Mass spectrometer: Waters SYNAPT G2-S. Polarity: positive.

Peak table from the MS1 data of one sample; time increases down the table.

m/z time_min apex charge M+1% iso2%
430.407 14.33 7.5e2 - - -
911.722 14.34 1.7e3 1 58 -
928.712 14.34 1.3e3 - - -
954.713 14.34 6.8e2 - - -
625.371 14.34 5.6e2 - - -
482.421 14.34 6.6e2 - - -
799.569 14.34 5.6e2 - - -
329.272 14.35 5.7e2 - - -
927.698 14.36 7.5e2 - - -
767.662 14.36 7.4e2 - - -
285.356 14.36 5.7e2 - - -
761.585 14.37 6.3e2 - - -
1132.765 14.37 5.7e2 - - -
912.729 14.37 7.3e2 - - -
909.707 14.38 1.3e3 - - -
270.303 14.38 1.1e3 - - -
943.696 14.38 6.8e2 - - -
441.316 14.38 6.7e2 - - -
312.385 14.39 6.2e2 - - -
959.715 14.40 5.9e2 - - -
716.555 14.40 5.6e2 - - -
910.712 14.45 5.7e2 - - -
787.587 14.45 5.7e2 - - -
927.720 14.46 5.9e2 - - -
365.298 14.48 1.1e3 - - -
929.720 14.49 5.6e2 1 79 -
256.987 14.49 6.4e2 - - -
140.025 14.50 8.4e2 - - -
503.183 14.50 9.6e2 2 69 -
98.997 14.51 3.8e3 - - -
622.804 14.51 5.6e2 - - -
517.708 14.51 9.1e2 2 54 -
1004.324 14.53 3.2e3 1 49 22
1034.366 14.53 1.3e3 1 44 -
836.146 14.54 1.4e3 - - -
806.071 14.54 5.8e2 - - -
384.584 14.55 2.2e3 - - -
502.686 14.55 2.0e3 2 64 -
159.082 14.55 9.4e2 - - -
428.054 14.55 2.6e3 - - -
508.018 14.55 1.0e3 - - -
768.123 14.57 1.4e4 1 23 -
261.149 14.57 1.1e3 - - -
136.084 14.58 6.7e2 - - -
1026.291 14.58 1.1e3 - - -
1196.567 14.58 1.1e3 - - -
1196.762 14.58 1.1e3 - - -
812.082 14.58 8.0e2 - - -
790.103 14.59 2.9e3 - - -
997.655 14.59 9.4e2 - - -
770.125 14.60 1.2e3 - - -
380.138 14.60 1.6e3 - - -
366.160 14.62 1.1e3 - - -
759.229 14.66 1.9e3 - - -
967.829 14.79 1.1e3 - - -
1038.862 14.81 1.1e3 - - -
502.687 14.91 8.5e2 - - -
869.581 14.93 7.7e2 - - -
